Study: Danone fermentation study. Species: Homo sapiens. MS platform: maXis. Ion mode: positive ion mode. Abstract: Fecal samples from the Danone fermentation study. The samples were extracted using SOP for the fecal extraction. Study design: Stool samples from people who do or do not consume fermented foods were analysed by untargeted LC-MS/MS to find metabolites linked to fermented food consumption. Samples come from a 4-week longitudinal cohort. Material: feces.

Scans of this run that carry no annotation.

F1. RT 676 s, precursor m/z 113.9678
m/z 90.9476 / 100, 92.9517 / 1, 99.9465 / 2, 100.9424 / 20, 107.9564 / 1, 108.9574 / 21.

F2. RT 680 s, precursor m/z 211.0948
m/z 105.0166 / 8, 105.0327 / 23, 106.0358 / 6, 118.9643 / 2, 149.0226 / 6, 149.0350 / 6, 149.0593 / 100, 150.0634 / 7, 156.1470 / 3, 160.9849 / 3, 162.9020 / 3, 167.9972 / 2, 170.9162 / 3, 175.0986 / 3, 175.9187 / 2, 175.9572 / 4, 176.9746 / 2, 177.9507 / 4, 178.9782 / 3, 180.9073 / 3, 185.9362 / 3, 186.9320 / 6, 188.9267 / 3, 193.9261 / 13, 194.1552 / 3, 197.0141 / 2, 202.9569 / 2, 204.9573 / 3, 205.9303 / 4, 208.9475 / 4.

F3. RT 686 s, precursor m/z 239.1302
m/z 98.9721 / 5, 105.0321 / 55, 106.0343 / 5, 116.9934 / 6, 118.9172 / 4, 152.8980 / 6, 160.9422 / 5, 163.0742 / 100, 164.0816 / 9, 172.0069 / 5, 177.1129 / 5, 180.9046 / 5, 188.9258 / 18, 190.9260 / 7, 193.9117 / 6, 193.9322 / 5, 195.0604 / 8, 196.9954 / 6, 202.8649 / 4, 205.0169 / 6, 206.0838 / 8, 206.8908 / 4, 208.9983 / 3, 209.0753 / 4, 211.9403 / 22, 212.9455 / 4, 212.9863 / 5, 213.9749 / 6, 214.9222 / 4, 215.0237 / 10, 215.9382 / 14, 232.9932 / 4, 233.9212 / 13, 233.9517 / 4, 234.9335 / 4, 235.1077 / 5.

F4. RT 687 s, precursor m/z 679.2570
m/z 105.0392 / 15, 130.8521 / 6, 149.0148 / 5, 150.0661 / 6, 167.0366 / 10, 181.0997 / 4, 266.9922 / 8, 286.2519 / 6, 287.8605 / 8, 299.9292 / 6, 308.7798 / 6, 311.0559 / 6, 337.0412 / 5, 337.1067 / 57, 338.1024 / 5, 342.8592 / 4, 352.8331 / 6, 365.1345 / 100, 366.1405 / 22, 367.1388 / 7, 368.2251 / 5, 396.8925 / 5, 402.7425 / 7, 404.8180 / 5, 412.2684 / 7, 419.8596 / 11, 492.2207 / 8, 574.7498 / 6, 598.6566 / 5, 626.1568 / 7, 629.3784 / 11, 634.1109 / 6, 638.7017 / 6, 651.2263 / 5, 652.6179 / 7, 656.8557 / 6.

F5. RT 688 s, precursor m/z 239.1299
m/z 103.0507 / 3, 105.0336 / 24, 106.0373 / 4, 116.9933 / 3, 117.0920 / 6, 119.0812 / 3, 125.0759 / 3, 130.9788 / 3, 146.9679 / 3, 159.9443 / 4, 160.9325 / 2, 162.9859 / 2, 163.0757 / 100, 164.0790 / 5, 169.9051 / 4, 170.9165 / 3, 175.9227 / 4, 178.9181 / 3, 178.9517 / 2, 187.9246 / 2, 188.9208 / 7, 191.0164 / 3, 197.1077 / 3, 204.0552 / 4, 209.9442 / 7, 211.9385 / 27, 214.9161 / 4, 216.8981 / 4, 229.9086 / 2, 232.9330 / 2, 233.9249 / 16, 235.9416 / 5.

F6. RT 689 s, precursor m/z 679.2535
m/z 90.9788 / 7, 105.0282 / 7, 137.0200 / 6, 247.9534 / 5, 316.3617 / 6, 324.9371 / 9, 336.8633 / 5, 337.0391 / 6, 337.1036 / 52, 338.1088 / 15, 339.1073 / 6, 360.9174 / 4, 365.1345 / 100, 365.3993 / 5, 366.1335 / 16, 367.1429 / 10, 408.0609 / 6, 418.8843 / 5, 420.7749 / 8, 422.7088 / 6, 433.1511 / 5, 478.9331 / 5, 497.8131 / 6, 504.1703 / 6, 526.8313 / 6, 550.3858 / 6, 562.6985 / 4, 564.6338 / 4, 570.7525 / 6, 572.6758 / 8, 578.6474 / 5, 581.0604 / 7, 600.9202 / 6, 608.9561 / 4, 624.6968 / 6, 671.7548 / 6.

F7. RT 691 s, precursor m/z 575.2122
m/z 98.9837 / 10, 105.0362 / 8, 149.0547 / 14, 163.0562 / 9, 192.8654 / 7, 208.1200 / 12, 233.0828 / 17, 261.0795 / 9, 261.1078 / 33, 281.8409 / 9, 286.8980 / 8, 314.8696 / 9, 337.1023 / 100, 338.1035 / 24, 343.2370 / 8, 365.1377 / 65, 366.1365 / 12, 379.7366 / 9, 383.8795 / 9, 393.7736 / 9, 394.8913 / 7, 397.7315 / 8, 409.0023 / 8, 419.7704 / 7, 439.9598 / 10, 450.8781 / 8, 456.7943 / 9, 468.8040 / 8, 489.3112 / 7, 504.3629 / 11, 509.7713 / 10, 515.0797 / 8, 516.7896 / 8, 523.8077 / 11, 529.8216 / 10, 547.4270 / 8.

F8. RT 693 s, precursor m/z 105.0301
m/z 77.0407 / 100, 95.0497 / 93.

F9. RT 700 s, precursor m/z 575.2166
m/z 105.0334 / 9, 149.0609 / 7, 233.0496 / 8, 233.0816 / 6, 243.1005 / 8, 261.1095 / 32, 262.8846 / 15, 272.9375 / 7, 283.0241 / 6, 283.9975 / 6, 314.8862 / 9, 323.8188 / 6, 337.1078 / 100, 338.1059 / 49, 359.8396 / 7, 365.1348 / 83, 366.0775 / 6, 366.1361 / 12, 404.8069 / 8, 422.8095 / 9, 466.7685 / 6, 468.2233 / 8, 470.8035 / 7, 481.7496 / 7, 482.8951 / 10, 497.0800 / 6, 502.7677 / 6, 519.3185 / 7, 522.8423 / 6, 525.7698 / 7, 528.9197 / 6, 532.4456 / 8, 535.8329 / 8, 545.8541 / 7, 548.8832 / 6, 573.0248 / 7.

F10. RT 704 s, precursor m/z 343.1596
m/z 105.0329 / 46, 106.0360 / 3, 163.0740 / 100, 164.0758 / 14, 164.8027 / 2, 164.9823 / 2, 167.0855 / 2, 214.9408 / 2, 217.1257 / 1, 219.1745 / 2, 221.9787 / 2, 228.9949 / 2, 231.0533 / 2, 234.9073 / 2, 244.9395 / 3, 270.1019 / 3, 276.8574 / 2, 279.9075 / 2, 280.8311 / 2, 280.8906 / 1, 283.0204 / 3, 300.3405 / 3, 306.8333 / 1, 318.0597 / 2, 318.8902 / 4, 332.9767 / 1, 338.7813 / 2.

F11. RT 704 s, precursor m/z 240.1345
m/z 89.0581 / 4, 91.0538 / 4, 99.0823 / 9, 99.1160 / 4, 105.0332 / 67, 117.0768 / 9, 123.0451 / 5, 126.9801 / 7, 130.9508 / 7, 152.8975 / 4, 153.9797 / 7, 163.0278 / 5, 163.0754 / 100, 164.0795 / 8, 170.0027 / 9, 171.9120 / 6, 177.1415 / 7, 178.9448 / 11, 179.0006 / 5, 181.0003 / 4, 188.0325 / 3, 188.9228 / 9, 195.9956 / 7, 196.9609 / 5, 197.9229 / 7, 205.1983 / 5, 205.9263 / 6, 211.9491 / 10, 233.9231 / 11.

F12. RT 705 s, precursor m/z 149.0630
m/z 77.0397 / 2, 80.9872 / 1, 99.0034 / 1, 105.0328 / 18, 110.0109 / 1, 112.0732 / 1, 149.0594 / 100.

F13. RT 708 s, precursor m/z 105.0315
m/z 77.0369 / 12, 91.9550 / 4, 92.0180 / 10, 95.0478 / 15, 99.9501 / 4, 105.0324 / 100.

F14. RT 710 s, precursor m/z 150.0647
m/z 77.0333 / 3, 105.0029 / 3, 105.0328 / 100, 106.0374 / 6, 115.9812 / 5, 128.0131 / 5, 132.0083 / 3, 141.0538 / 4, 150.0629 / 42.

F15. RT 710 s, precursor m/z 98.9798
m/z 87.0026 / 100, 96.0084 / 64, 97.0133 / 43.

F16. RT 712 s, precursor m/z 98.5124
m/z 77.9988 / 31, 87.0048 / 100, 96.0096 / 54, 97.0119 / 23.

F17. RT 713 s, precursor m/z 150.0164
m/z 77.0389 / 7, 89.0574 / 7, 105.0339 / 100, 118.0537 / 11, 121.0261 / 5, 122.0176 / 6, 126.9711 / 7, 127.9802 / 6, 128.9654 / 5, 130.9665 / 4, 132.0028 / 4, 135.0488 / 8, 141.9544 / 9, 150.0153 / 32.

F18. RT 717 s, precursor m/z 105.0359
m/z 77.0390 / 100, 95.0477 / 55.

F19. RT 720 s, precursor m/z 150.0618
m/z 95.0473 / 4, 105.0328 / 100, 106.0340 / 6, 113.0318 / 4, 117.0141 / 7, 121.0629 / 4, 122.0176 / 6, 132.0185 / 5, 145.0623 / 5, 146.0288 / 5, 150.0623 / 67.

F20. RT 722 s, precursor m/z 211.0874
m/z 77.0363 / 2, 89.0609 / 2, 95.0849 / 2, 105.0329 / 38, 106.0339 / 6, 111.0693 / 2, 123.0413 / 2, 127.0875 / 2, 131.9738 / 2, 149.0587 / 100, 150.0620 / 13, 163.0221 / 2, 163.1484 / 2, 164.0462 / 2, 168.9300 / 2, 170.8815 / 2, 170.9106 / 2, 170.9752 / 3, 175.1125 / 2, 178.0609 / 2, 178.9149 / 2, 188.9135 / 1, 193.1038 / 1, 193.9304 / 2, 195.9355 / 1, 198.9785 / 2, 205.8451 / 2.

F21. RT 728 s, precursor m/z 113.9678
m/z 90.9477 / 100, 100.9430 / 12, 108.9554 / 35, 109.9591 / 9.

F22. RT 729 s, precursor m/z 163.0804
m/z 83.0476 / 6, 105.0328 / 100, 106.0336 / 12, 117.9803 / 10, 139.0192 / 8, 144.9585 / 5, 152.0624 / 9, 161.0602 / 5.

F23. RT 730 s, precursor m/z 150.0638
m/z 82.0155 / 6, 93.0681 / 7, 104.0114 / 5, 105.0329 / 92, 106.0374 / 5, 109.9613 / 9, 126.9693 / 5, 134.9712 / 7, 135.0634 / 7, 146.0317 / 5, 148.0176 / 5, 150.0654 / 100.

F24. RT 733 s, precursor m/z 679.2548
m/z 149.0618 / 2, 157.0846 / 4, 163.0743 / 2, 170.0458 / 6, 202.0869 / 4, 234.0723 / 3, 253.0108 / 2, 283.0396 / 2, 298.8675 / 2, 332.0961 / 3, 337.1037 / 57, 338.0661 / 3, 338.1136 / 4, 339.1198 / 2, 346.1642 / 4, 364.9606 / 2, 365.1360 / 100, 366.1404 / 22, 414.9343 / 3, 467.0223 / 3, 527.7413 / 4, 544.8138 / 2, 552.0058 / 3, 557.4061 / 4, 561.3007 / 4, 595.3844 / 2, 602.7999 / 2, 606.3154 / 4, 618.6700 / 2, 621.5859 / 3, 625.7885 / 3, 636.1245 / 2, 664.8306 / 3, 676.8857 / 2.

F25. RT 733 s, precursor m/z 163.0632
m/z 79.0532 / 5, 91.0389 / 5, 97.9907 / 4, 104.9662 / 3, 105.0323 / 100, 106.0357 / 3, 118.9966 / 3, 127.9796 / 4, 131.9700 / 4, 139.9836 / 4, 145.0649 / 4, 161.0089 / 3.

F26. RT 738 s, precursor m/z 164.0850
m/z 84.9603 / 11, 100.0254 / 13, 105.0323 / 100, 106.0360 / 13, 124.0850 / 9, 139.9837 / 10, 145.9275 / 11, 147.0726 / 7.

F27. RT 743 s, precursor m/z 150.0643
m/z 80.9935 / 4, 95.0541 / 6, 105.0325 / 100, 106.0335 / 11, 113.9665 / 6, 116.9649 / 5, 150.0623 / 47.

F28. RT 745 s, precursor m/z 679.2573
m/z 150.0660 / 3, 163.0780 / 2, 233.0809 / 3, 243.0989 / 3, 283.0239 / 3, 299.1148 / 3, 337.1040 / 65, 338.1034 / 10, 364.9023 / 4, 365.0970 / 7, 365.1354 / 100, 366.1400 / 18, 367.1468 / 8, 392.7965 / 3, 400.0766 / 3, 410.8046 / 3, 460.7452 / 3, 467.7164 / 3, 500.3329 / 5, 512.7959 / 2, 536.0602 / 3, 545.8394 / 7, 557.9449 / 2, 573.8938 / 3, 595.4775 / 3, 600.0544 / 3, 604.8909 / 5, 610.8270 / 5, 612.6716 / 3, 639.4670 / 3, 641.6334 / 4, 664.8680 / 3.

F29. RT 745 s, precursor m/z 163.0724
m/z 102.0496 / 7, 105.0331 / 52, 106.0452 / 10, 117.9782 / 11, 127.9813 / 7, 141.9901 / 4, 163.0755 / 100.

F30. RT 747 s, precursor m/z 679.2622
m/z 105.0298 / 3, 149.0620 / 2, 174.8744 / 3, 209.9863 / 2, 251.8844 / 5, 283.0225 / 2, 293.8209 / 3, 294.8643 / 2, 336.9867 / 3, 337.1028 / 44, 337.9924 / 2, 338.0746 / 3, 338.1076 / 10, 352.8258 / 4, 365.1355 / 100, 366.1371 / 32, 367.1476 / 5, 380.7479 / 2, 394.1225 / 3, 410.9872 / 3, 430.7744 / 5, 435.0388 / 4, 438.8946 / 2, 482.8533 / 2, 491.8798 / 4, 513.9468 / 6, 521.0076 / 3, 534.0027 / 2, 546.7456 / 3, 578.9608 / 3, 588.9430 / 3, 597.6944 / 3, 627.0082 / 3, 645.4906 / 3, 668.7872 / 2, 674.9500 / 3.

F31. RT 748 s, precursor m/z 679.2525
m/z 105.0362 / 3, 197.0134 / 2, 209.0618 / 3, 217.0217 / 3, 243.9771 / 2, 284.8637 / 2, 331.9956 / 2, 337.0473 / 2, 337.1049 / 41, 338.1093 / 11, 340.8761 / 2, 356.0296 / 2, 365.0422 / 3, 365.1353 / 100, 366.0798 / 2, 366.1407 / 22, 367.1307 / 2, 370.2700 / 3, 386.8077 / 3, 391.0880 / 2, 402.2698 / 3, 424.8286 / 3, 440.8623 / 4, 467.0045 / 3, 509.4659 / 3, 519.9954 / 2, 521.1107 / 2, 522.4453 / 2, 526.6830 / 3, 536.9910 / 2, 559.4120 / 2, 580.0712 / 2, 611.4638 / 2, 616.6318 / 2, 622.0065 / 3, 660.2249 / 2.

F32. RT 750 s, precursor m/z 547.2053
m/z 149.0609 / 3, 151.9812 / 2, 169.0472 / 1, 172.9555 / 2, 189.0372 / 2, 205.0545 / 2, 209.0247 / 4, 233.0797 / 16, 234.0811 / 4, 266.0306 / 2, 282.9843 / 2, 283.0289 / 2, 296.8967 / 1, 320.9726 / 2, 321.9438 / 2, 334.8103 / 1, 337.0442 / 5, 337.1036 / 100, 338.1056 / 16, 338.2451 / 1, 338.3112 / 1, 339.1084 / 4, 377.1754 / 1, 390.7306 / 2, 392.8810 / 2, 406.9565 / 2, 434.9439 / 2, 445.8866 / 2, 451.0363 / 2, 496.9146 / 2, 498.4376 / 2, 508.8448 / 2, 512.8682 / 2, 522.9111 / 2, 526.5456 / 2, 527.0035 / 1.

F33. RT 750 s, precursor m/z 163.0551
m/z 77.0365 / 9, 105.0328 / 100, 113.9673 / 12, 118.9994 / 9, 134.0468 / 9.

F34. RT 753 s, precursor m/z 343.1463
m/z 77.0388 / 3, 87.0802 / 3, 105.0336 / 28, 106.0363 / 6, 113.0478 / 3, 131.0857 / 2, 149.0573 / 5, 151.9638 / 2, 153.0028 / 4, 155.1105 / 2, 161.1318 / 3, 163.0751 / 100, 164.0770 / 24, 165.0796 / 2, 175.0058 / 2, 176.8728 / 2, 179.0121 / 2, 195.0233 / 4, 212.9859 / 2, 237.1380 / 2, 244.8375 / 2, 249.0433 / 3, 256.9358 / 3, 257.0365 / 2, 265.0074 / 2, 281.0779 / 2, 285.0250 / 2, 292.9118 / 2, 297.0441 / 2, 299.8958 / 3, 303.2954 / 2, 319.9925 / 2, 327.3553 / 3, 330.3587 / 3, 335.8660 / 3, 336.8680 / 2.

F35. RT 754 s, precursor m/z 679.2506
m/z 105.0329 / 4, 173.9916 / 3, 204.0880 / 3, 318.9409 / 3, 330.8425 / 3, 337.1049 / 68, 338.0406 / 3, 338.1068 / 5, 338.3469 / 3, 340.1256 / 2, 351.9283 / 4, 363.2035 / 2, 365.0374 / 2, 365.0779 / 8, 365.1348 / 100, 366.1373 / 19, 367.1385 / 8, 381.0801 / 5, 415.9188 / 3, 484.7271 / 3, 488.7435 / 3, 488.7896 / 3, 510.0121 / 3, 529.6012 / 5, 541.8636 / 3, 556.6889 / 3, 557.3404 / 4, 561.7296 / 3, 574.4130 / 3, 596.0331 / 3, 602.9279 / 4, 630.2770 / 3, 632.5980 / 4, 637.4384 / 3, 637.5418 / 3, 653.0032 / 4.

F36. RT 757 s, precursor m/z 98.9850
m/z 77.9975 / 8, 80.9712 / 6, 87.0050 / 26, 96.0053 / 7, 98.9837 / 100.

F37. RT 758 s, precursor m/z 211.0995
m/z 89.0603 / 2, 93.0677 / 2, 99.0433 / 2, 105.0337 / 42, 106.0332 / 4, 117.0906 / 2, 129.9326 / 1, 143.9978 / 4, 149.0064 / 2, 149.0596 / 100, 150.0648 / 14, 155.9813 / 3, 173.9010 / 2, 174.1266 / 2, 175.0966 / 3, 175.1484 / 2, 176.9841 / 2, 178.9946 / 3, 184.9570 / 2, 187.9658 / 2, 188.9262 / 2, 188.9636 / 1, 191.0657 / 2, 193.9297 / 4, 195.1232 / 2, 204.9704 / 2, 208.9524 / 3.

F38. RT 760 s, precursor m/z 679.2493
m/z 115.0355 / 3, 233.0788 / 3, 250.0183 / 3, 333.9921 / 2, 334.8210 / 2, 335.9150 / 3, 337.0644 / 3, 337.1032 / 53, 338.1074 / 8, 340.1181 / 3, 343.2082 / 2, 347.8360 / 3, 365.1371 / 100, 366.1375 / 39, 367.1510 / 2, 368.4322 / 2, 411.0844 / 2, 428.8771 / 2, 459.1210 / 2, 473.0265 / 2, 489.9130 / 4, 497.7779 / 2, 500.9645 / 2, 511.0172 / 2, 517.2760 / 3, 519.9152 / 2, 527.3564 / 4, 527.7609 / 2, 535.9920 / 3, 540.3207 / 2, 558.0720 / 2, 570.7989 / 3, 572.5190 / 2, 577.6266 / 2, 593.4191 / 4, 632.7739 / 2.

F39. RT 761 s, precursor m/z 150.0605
m/z 91.0514 / 6, 96.0544 / 6, 105.0336 / 100, 105.0694 / 5, 106.0380 / 14, 117.0371 / 7, 126.9530 / 5, 127.9778 / 4, 128.0096 / 4, 130.9623 / 5, 131.9726 / 5, 144.9850 / 10, 150.0633 / 86.

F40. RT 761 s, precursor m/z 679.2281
m/z 105.0329 / 5, 165.0776 / 3, 173.0792 / 2, 197.0105 / 2, 224.9140 / 3, 244.0032 / 2, 265.0007 / 3, 297.0433 / 3, 337.0352 / 3, 337.1028 / 53, 338.1064 / 16, 339.1207 / 3, 365.0232 / 6, 365.1355 / 100, 366.1384 / 18, 367.1428 / 8, 368.7527 / 2, 404.8701 / 2, 433.0353 / 2, 467.0153 / 3, 473.3971 / 5, 480.0786 / 2, 492.0288 / 2, 498.9176 / 2, 500.9427 / 2, 519.7943 / 3, 520.9574 / 3, 540.2628 / 3, 544.8255 / 3, 550.7231 / 2, 577.0501 / 3, 585.9898 / 3, 592.9531 / 2, 596.8601 / 3, 602.3608 / 2, 607.1021 / 2.
